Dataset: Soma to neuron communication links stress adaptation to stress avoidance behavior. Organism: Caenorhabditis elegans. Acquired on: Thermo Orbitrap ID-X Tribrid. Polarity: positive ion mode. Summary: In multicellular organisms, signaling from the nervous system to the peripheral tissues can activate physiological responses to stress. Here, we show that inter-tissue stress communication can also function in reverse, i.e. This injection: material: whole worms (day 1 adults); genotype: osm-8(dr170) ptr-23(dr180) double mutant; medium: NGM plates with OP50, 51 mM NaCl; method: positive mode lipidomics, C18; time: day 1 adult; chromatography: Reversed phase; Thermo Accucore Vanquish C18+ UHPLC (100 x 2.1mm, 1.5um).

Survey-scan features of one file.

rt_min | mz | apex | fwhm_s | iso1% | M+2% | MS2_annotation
11.70 | 766.5380 | 3.5e6 | 8 | 49 | - | PE 38:5, C43H76NO8P [M+H]+
11.75 | 796.5849 | 2.5e7 | 9 | 51 | 13 | C45H83NO8P+
11.75 | 469.4980 | 1.8e6 | 8 | 32 | 6 | C31H65O2+
11.77 | 834.6007 | 5.8e6 | 9 | 57 | 16 | C48H84NO8P [M+H]+
11.77 | 778.5382 | 3.1e6 | 9 | 54 | - | C44H77NO8P+
11.77 | 658.5985 | 1.7e6 | 9 | 41 | 9 |
11.80 | 613.5404 | 6.2e6 | 9 | 39 | 8 | C37H73O6+
11.82 | 753.6132 | 1.4e8 | 11 | 44 | 11 |
11.85 | 808.5849 | 2.1e7 | 11 | 53 | - |
11.85 | 752.6070 | 9.0e6 | 11 | - | - |
11.87 | 775.5951 | 3.9e6 | 12 | 49 | 12 |
11.87 | 754.5384 | 2.6e6 | 11 | 45 | 13 |
11.87 | 811.6663 | 2.0e6 | 14 | 49 | - |
12.00 | 716.5226 | 6.3e6 | 9 | 44 | 11 | PE 34:2, C39H74NO8P [M+H]+
12.00 | 832.5826 | 1.8e6 | 15 | 59 | 10 | C46H84NO8P [M+Na]+
12.00 | 868.6538 | 1.7e6 | 14 | 59 | 16 |
12.03 | 810.6008 | 5.2e7 | 12 | 51 | 14 | C46H85NO8P+
12.05 | 822.6004 | 3.0e7 | 11 | 52 | 15 | C47H85NO8P+
12.08 | 742.5382 | 1.3e7 | 9 | 46 | 12 | PE 36:3, C41H76NO8P [M+H]+
12.10 | 704.5228 | 3.3e6 | 11 | 45 | 13 | PE 33:1, C38H74NO8P [M+H]+
12.15 | 734.5698 | 6.8e6 | 9 | 46 | 11 |
12.20 | 796.5858 | 3.2e6 | 9 | 46 | - | C45H83NO8P+
12.25 | 746.5697 | 1.5e7 | 9 | 45 | 12 | C41H80NO8P [M+H]+
12.31 | 716.5227 | 5.9e6 | 9 | 45 | 11 | PE 34:2, C39H74NO8P [M+H]+
12.36 | 772.5848 | 1.8e8 | 12 | 47 | 12 | C43H82NO8P [M+H]+
12.41 | 794.5669 | 4.8e6 | 15 | 49 | 15 |
12.41 | 630.5670 | 2.5e6 | 9 | 41 | 10 | C37H76NO6+
12.43 | 830.6383 | 3.1e6 | 18 | 50 | 14 |
12.46 | 836.6164 | 2.2e6 | 11 | 55 | 17 |
12.51 | 754.5386 | 3.6e6 | 9 | 43 | 11 | C42H77NO8P+
12.56 | 784.5850 | 3.2e6 | 11 | 52 | 14 |
12.58 | 766.5384 | 2.2e7 | 9 | 47 | 12 | PE 38:5, C43H76NO8P [M+H]+
12.69 | 822.6009 | 3.2e7 | 9 | 51 | 15 | C47H85NO8P+
12.69 | 742.5386 | 2.2e6 | 9 | 43 | 11 | PE 36:3, C41H76NO8P [M+H]+
12.71 | 844.5826 | 1.8e6 | 9 | 49 | 15 | C47H84NO8P [M+Na]+
12.76 | 768.5543 | 3.2e6 | 9 | 48 | 13 |
12.81 | 836.6163 | 1.7e6 | 9 | 51 | 16 |
12.84 | 758.5697 | 1.8e6 | 9 | 49 | - | C42H80NO8P [M+H]+
12.86 | 810.6008 | 6.7e6 | 9 | 51 | 14 | C46H84NO8P [M+H]+
12.89 | 730.5383 | 8.4e6 | 11 | 46 | 12 | PE 35:2, C40H76NO8P [M+H]+
12.94 | 792.5905 | 1.8e6 | 9 | 52 | - |
12.94 | 754.5385 | 1.7e6 | 9 | 48 | 12 | C42H77NO8P+
13.02 | 734.5695 | 1.8e6 | 9 | 44 | 10 |
13.04 | 798.6004 | 5.5e7 | 11 | 49 | 13 | C45H85NO8P+
13.04 | 704.5224 | 6.4e6 | 9 | 45 | 12 |
13.04 | 820.5824 | 2.3e6 | 9 | 54 | - | C45H84NNaO8P+
13.04 | 856.6534 | 2.2e6 | 9 | 53 | 13 |
13.09 | 760.5846 | 3.2e7 | 14 | 48 | 12 | PC 34:1, C42H82NO8P [M+H]+
13.12 | 730.5380 | 1.1e7 | 11 | 46 | 11 | PE 35:2, C40H76NO8P [M+H]+
13.17 | 786.6002 | 1.2e8 | 12 | 50 | 13 | C44H85NO8P+
13.19 | 808.5822 | 3.9e6 | 17 | 51 | 13 | C44H84NNaO8P+
13.19 | 794.5900 | 1.7e6 | 11 | 50 | 11 | C42H81O10P [M+NH4]+
13.24 | 844.6534 | 3.2e6 | 17 | 50 | 14 |
13.32 | 742.5383 | 3.3e6 | 9 | 46 | 12 | PE 36:3, C41H76NO8P [M+H]+
13.45 | 780.5539 | 2.2e6 | 9 | 49 | - | C44H79NO8P+
13.47 | 794.6060 | 2.5e6 | 9 | 50 | 15 | PC O-38:5, C46H84NO7P [M+H]+
13.52 | 810.6008 | 4.9e6 | 9 | 53 | - | PC 38:4, C46H84NO8P [M+H]+
13.57 | 756.5537 | 2.9e6 | 9 | 46 | 11 | PE 37:3, C42H78NO8P [M+H]+
13.60 | 768.5537 | 3.7e6 | 9 | 50 | 12 |
13.60 | 848.6163 | 1.7e6 | 9 | 54 | 14 | C49H87NO8P+
13.62 | 760.5849 | 6.3e6 | 11 | 49 | 13 | C42H82NO8P [M+H]+
13.65 | 812.6160 | 1.4e7 | 9 | 53 | 15 | C46H87NO8P+
13.70 | 550.6285 | 3.4e6 | 12 | 41 | 9 |
13.75 | 824.6162 | 3.4e7 | 9 | 52 | 14 | C47H86NO8P [M+H]+
13.75 | 846.5978 | 1.8e6 | 11 | 53 | - | C47H86NNaO8P+
13.75 | 882.6693 | 1.8e6 | 11 | 58 | 17 |
13.80 | 750.5428 | 1.5e7 | 9 | 46 | 12 |
13.83 | 756.5536 | 3.5e6 | 9 | 49 | 11 | PE 37:3, C42H78NO8P [M+H]+
13.88 | 780.5536 | 1.7e6 | 9 | 50 | 12 | PE 39:5, C44H78NO8P [M+H]+
13.90 | 718.5379 | 1.1e7 | 14 | 45 | 11 | PE 34:1, C39H76NO8P [M+H]+
13.90 | 748.5848 | 6.1e6 | 9 | 45 | 12 | C41H82NO8P [M+H]+
13.93 | 744.5537 | 2.1e7 | 9 | 45 | 12 |
13.95 | 774.6005 | 3.2e7 | 11 | 48 | 13 |
13.95 | 832.6538 | 1.8e6 | 9 | 49 | 13 |
14.08 | 786.6002 | 7.0e7 | 11 | 49 | 13 | C44H85NO8P+
14.08 | 808.5822 | 3.2e6 | 9 | 49 | 13 |
14.08 | 844.6534 | 2.8e6 | 8 | 53 | 19 |
14.16 | 1449.0469 | 3.0e6 | 6 | 100 | 42 |
14.18 | 685.4351 | 5.2e6 | 11 | 48 | 12 |
14.18 | 722.5099 | 4.4e6 | 15 | 28 | - |
14.18 | 726.5427 | 2.8e6 | 9 | 48 | - | C41H77NO7P+
14.21 | 680.4799 | 3.2e8 | 8 | 47 | 11 |
14.21 | 663.4537 | 3.1e8 | 8 | 45 | 11 |
14.21 | 1342.9264 | 1.1e8 | 8 | 90 | 46 |
14.21 | 750.5579 | 7.3e7 | 11 | 50 | 27 |
14.21 | 706.4955 | 5.2e7 | 8 | 49 | - |
14.21 | 764.5736 | 4.5e7 | 9 | 49 | 15 |
14.21 | 708.5116 | 4.3e7 | 11 | 51 | 13 |
14.21 | 1370.9575 | 3.0e7 | 11 | 95 | 42 |
14.21 | 1413.0044 | 1.6e7 | 11 | 105 | 59 |
14.21 | 768.5533 | 1.5e7 | 8 | 51 | 11 |
14.21 | 736.5427 | 6.4e6 | 11 | 54 | 26 |
14.21 | 1427.0203 | 6.0e6 | 9 | 98 | 47 |
14.21 | 734.5270 | 3.3e6 | 8 | 45 | - |
14.21 | 1369.9455 | 3.0e6 | 6 | - | - |
14.21 | 1398.9894 | 2.8e6 | 9 | 82 | 51 |
14.21 | 720.5113 | 2.2e6 | 8 | - | - |
14.21 | 1368.9420 | 2.1e6 | 8 | - | - |
14.21 | 794.5859 | 1.9e6 | 11 | 40 | - |
14.21 | 1326.9039 | 1.9e6 | 8 | 52 | - |
14.21 | 1347.8817 | 1.8e6 | 11 | 95 | 35 |
14.23 | 800.6160 | 1.7e7 | 15 | 54 | 17 | C45H86NO8P [M+H]+
14.23 | 780.5686 | 3.5e6 | 12 | 51 | - |
14.23 | 1383.9533 | 2.4e6 | 14 | 100 | 55 |
14.26 | 775.6318 | 4.1e7 | 8 | 50 | 12 |
14.28 | 721.5064 | 9.5e6 | 15 | - | - |
14.28 | 748.5848 | 1.7e6 | 9 | 43 | - | PC 33:0, C41H82NO8P [M+H]+
14.31 | 718.5380 | 6.3e6 | 9 | 42 | - | PE 34:1, C39H76NO8P [M+H]+
14.36 | 641.5714 | 1.6e7 | 8 | 45 | 11 |
14.36 | 775.6040 | 5.2e6 | 14 | 27 | - |
14.36 | 658.5980 | 4.9e6 | 8 | 41 | 9 |
14.39 | 686.6290 | 1.4e7 | 8 | 44 | 11 |
14.39 | 699.6243 | 3.6e6 | 8 | 45 | 10 |
14.39 | 663.5534 | 2.9e6 | 8 | 44 | 11 |
14.39 | 836.6160 | 2.3e6 | 9 | 49 | - |
14.39 | 728.6762 | 1.8e6 | 8 | 46 | 14 |
14.41 | 782.5693 | 2.0e6 | 9 | 53 | 12 |
14.44 | 658.5406 | 4.6e6 | 9 | 45 | 9 | DG 38:6, C41H68O5 [M+NH4]+
14.46 | 726.5434 | 2.7e6 | 8 | 44 | - | C41H77NO7P+
14.49 | 812.6162 | 6.4e6 | 11 | 52 | 16 | C46H87NO8P+
14.51 | 714.5434 | 1.8e6 | 12 | 49 | 10 | C40H76NO7P [M+H]+
14.54 | 744.5537 | 1.4e7 | 8 | 45 | 12 |
14.54 | 706.5383 | 2.6e6 | 8 | 44 | 11 | PE 33:0, C38H76NO8P [M+H]+
14.59 | 807.6584 | 8.9e6 | 8 | 47 | 14 | C44H92N2O8P+
14.61 | 732.5538 | 1.6e7 | 9 | 44 | 11 | PE 35:1, C40H78NO8P [M+H]+
14.64 | 762.6007 | 3.4e6 | 8 | 46 | 12 | PC 34:0, C42H84NO8P [M+H]+
14.66 | 696.6499 | 1.9e6 | 8 | 44 | 14 |
14.69 | 752.5587 | 5.0e6 | 8 | 47 | 10 |
14.72 | 858.6690 | 3.8e6 | 12 | 53 | 14 |
14.74 | 800.6158 | 1.4e8 | 9 | 50 | 13 | C45H86NO8P [M+H]+
14.74 | 774.6004 | 1.3e7 | 12 | 49 | 13 |
14.74 | 822.5977 | 4.3e6 | 14 | 50 | 13 | C45H86NNaO8P+
14.84 | 658.5981 | 2.0e6 | 8 | 39 | 12 |
14.87 | 716.5588 | 3.2e6 | 11 | 45 | 11 | C40H79NO7P+
14.89 | 764.5578 | 1.9e6 | 6 | 49 | - |
14.92 | 672.5773 | 1.8e7 | 8 | 44 | 11 | C39H78NO7+
14.92 | 700.6083 | 1.2e7 | 8 | 46 | 12 | C41H82NO7+
14.92 | 713.6037 | 4.8e6 | 8 | 42 | 12 |
14.92 | 677.5325 | 2.8e6 | 8 | 42 | 10 | C39H74NaO7+
14.92 | 742.6555 | 2.2e6 | 8 | 47 | 13 | C44H88NO7+
14.94 | 732.5535 | 9.6e6 | 11 | 44 | 10 | PE 35:1, C40H78NO8P [M+H]+
14.94 | 794.5692 | 2.7e6 | 8 | 55 | - | PE 40:5, C45H80NO8P [M+H]+
14.94 | 758.5692 | 2.3e6 | 9 | 55 | - |
14.97 | 762.6005 | 1.8e6 | 9 | 49 | 11 | PC 34:0, C42H84NO8P [M+H]+
14.99 | 728.5587 | 5.6e6 | 9 | 45 | 11 | C41H78NO7P [M+H]+
15.05 | 770.5691 | 5.9e6 | 9 | 48 | 14 | PE 38:3, C43H80NO8P [M+H]+
15.07 | 759.6370 | 1.1e7 | 9 | 47 | 13 | SM 38:1;O2, C43H87N2O6P [M+H]+
15.07 | 754.5742 | 2.4e6 | 8 | 48 | 13 | C43H80NO7P [M+H]+
15.10 | 826.6316 | 8.2e6 | 8 | 55 | 15 | C47H88NO8P [M+H]+
15.10 | 814.6316 | 8.2e6 | 9 | 51 | 14 | C46H88NO8P [M+H]+
15.10 | 702.5433 | 2.3e6 | 9 | 48 | 11 | C39H77NO7P+
15.15 | 792.6668 | 1.9e6 | 9 | 28 | 4 |
15.17 | 752.5584 | 1.0e7 | 6 | 46 | 12 |
15.20 | 742.5745 | 4.7e6 | 8 | 49 | 11 | C42H81NO7P+
15.27 | 730.5745 | 4.4e6 | 9 | 51 | 11 |
15.27 | 772.6258 | 3.0e6 | 12 | 57 | 15 | PC O-36:2, C44H86NO7P [M+H]+
15.30 | 789.6475 | 8.3e7 | 9 | 49 | 13 |
15.30 | 758.5690 | 2.0e7 | 9 | 46 | 13 |
15.30 | 762.6005 | 2.9e6 | 9 | 50 | 12 | C42H84NO8P [M+H]+
15.32 | 788.6159 | 3.4e7 | 11 | 47 | 12 | PC 36:1, C44H86NO8P [M+H]+
15.32 | 732.5536 | 1.2e7 | 9 | 44 | 11 | PE 35:1, C40H78NO8P [M+H]+
15.32 | 846.6689 | 2.3e6 | 9 | 55 | 15 |
15.43 | 704.5588 | 4.6e6 | 8 | 42 | 11 | C39H79NO7P+
15.48 | 728.5587 | 3.0e7 | 8 | 45 | 11 | C41H79NO7P+
15.50 | 754.5742 | 2.9e6 | 8 | 50 | - | C43H80NO7P [M+H]+
15.53 | 804.6557 | 4.1e6 | 8 | 52 | 15 | C45H90NO10+
15.53 | 690.5431 | 2.7e6 | 8 | 45 | 11 | C38H76NO7P [M+H]+
15.55 | 821.6740 | 2.7e6 | 9 | 50 | 15 | C45H94N2O8P+
15.71 | 672.5562 | 3.5e6 | 8 | 44 | 10 | C42H74NO5+
15.76 | 730.5743 | 3.7e7 | 8 | 45 | 12 |
15.76 | 1460.1417 | 2.0e6 | 6 | 86 | - |
15.81 | 746.5690 | 2.5e7 | 8 | 45 | 12 |
15.81 | 742.5744 | 2.1e6 | 8 | 44 | 10 | C42H81NO7P+
15.81 | 692.5587 | 2.1e6 | 9 | 44 | 12 | C38H79NO7P+
15.83 | 716.5586 | 1.1e7 | 9 | 47 | 9 | C40H78NO7P [M+H]+
15.83 | 803.6633 | 3.5e6 | 8 | 52 | - |
15.86 | 776.6159 | 5.5e6 | 8 | 49 | 13 | C43H87NO8P+
15.88 | 754.5740 | 1.0e7 | 8 | 48 | 13 |
15.88 | 786.6365 | 4.3e6 | 9 | 54 | 14 |
15.91 | 814.6313 | 3.2e7 | 9 | 50 | 14 | C46H88NO8P [M+H]+
15.91 | 872.6846 | 2.1e6 | 8 | 48 | 14 |
15.93 | 773.6527 | 5.5e7 | 8 | 49 | 13 | C44H90N2O6P+
15.96 | 795.6347 | 2.2e6 | 9 | 49 | 15 |
15.98 | 714.6241 | 7.2e6 | 8 | 49 | 12 | C42H84NO7+
15.98 | 636.5562 | 2.0e6 | 8 | 45 | 13 | DG 36:3, C39H70O5 [M+NH4]+
16.01 | 742.6556 | 3.6e6 | 6 | 48 | 12 |
16.03 | 744.5903 | 2.3e6 | 8 | 44 | 11 | C42H83NO7P+
16.11 | 786.6447 | 2.6e7 | 8 | 50 | 13 | C45H88NO9+
16.11 | 803.6627 | 2.4e7 | 8 | 49 | 14 |
16.11 | 718.5746 | 9.3e6 | 9 | 43 | 11 | C40H81NO7P+
16.11 | 669.6026 | 8.4e6 | 6 | 44 | 11 | C41H81O6+
16.11 | 714.6603 | 6.1e6 | 8 | 50 | 13 |
16.11 | 727.6556 | 4.0e6 | 6 | 51 | 10 |
16.11 | 742.5744 | 3.4e6 | 17 | 49 | - | C42H81NO7P+
16.11 | 772.6208 | 3.1e6 | 8 | 47 | 12 | PC O-36:2, C44H86NO7P [M+H]+
16.11 | 686.6291 | 2.8e6 | 6 | 45 | 12 | C41H84NO6+
16.11 | 768.6339 | 2.3e6 | 8 | 61 | 17 | C45H85NO8 [M+H]+
16.14 | 716.5584 | 1.1e7 | 8 | 45 | - | C40H79NO7P+
16.16 | 756.5897 | 5.1e6 | 8 | 43 | 12 | C43H83NO7P+
16.21 | 660.5559 | 1.2e7 | 6 | 45 | 11 | DG 38:5, C41H70O5 [M+NH4]+
